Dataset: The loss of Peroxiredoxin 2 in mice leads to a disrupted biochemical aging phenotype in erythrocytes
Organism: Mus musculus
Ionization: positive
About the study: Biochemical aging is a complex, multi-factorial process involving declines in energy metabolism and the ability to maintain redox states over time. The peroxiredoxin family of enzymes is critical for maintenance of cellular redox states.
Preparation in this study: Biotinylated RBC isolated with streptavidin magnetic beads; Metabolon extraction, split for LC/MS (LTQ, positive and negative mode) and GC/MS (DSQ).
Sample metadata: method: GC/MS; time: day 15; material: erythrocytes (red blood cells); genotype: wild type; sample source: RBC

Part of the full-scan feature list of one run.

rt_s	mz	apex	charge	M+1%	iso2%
853	192.1	6.5e4	-	-	-
853	205.2	9.2e4	-	-	-
853	133.1	1.5e5	-	-	-
853	429.3	9.0e4	-	-	-
853	72.0	7.1e4	-	-	-
853	295.3	6.0e4	-	-	-
854	267.1	1.3e5	1	30	-
854	145.3	7.4e4	-	-	-
854	96.7	7.2e4	-	-	-
854	282.0	1.5e5	-	-	-
854	251.1	6.9e4	-	-	-
855	283.3	7.9e4	-	-	-
855	149.0	7.8e4	-	-	-
855	146.5	1.6e5	-	-	-
855	326.2	6.7e4	-	-	-
855	203.4	6.1e4	-	-	-
856	93.2	6.3e4	-	-	-
856	280.3	8.8e4	-	-	-
856	415.1	7.9e4	-	-	-
856	279.8	7.5e4	-	-	-
856	115.2	6.7e4	-	-	-
857	268.2	6.8e4	-	-	-
857	429.2	1.3e5	-	-	-
857	77.1	8.6e4	-	-	-
857	279.4	6.2e4	-	-	-
858	117.2	7.9e4	-	-	-
858	195.1	6.2e4	-	-	-
858	267.1	1.3e5	-	-	-
858	340.3	8.0e4	-	-	-
858	220.3	7.0e4	-	-	-
858	341.9	1.0e5	-	-	-
858	134.2	6.3e4	-	-	-
859	190.2	7.6e4	-	-	-
859	326.1	6.7e4	-	-	-
859	249.0	8.8e4	-	-	-
859	194.2	6.5e4	-	-	-
859	96.7	8.8e4	-	-	-
859	430.2	6.3e4	-	-	-
859	355.1	1.3e5	-	-	-
859	265.1	9.8e4	-	-	-
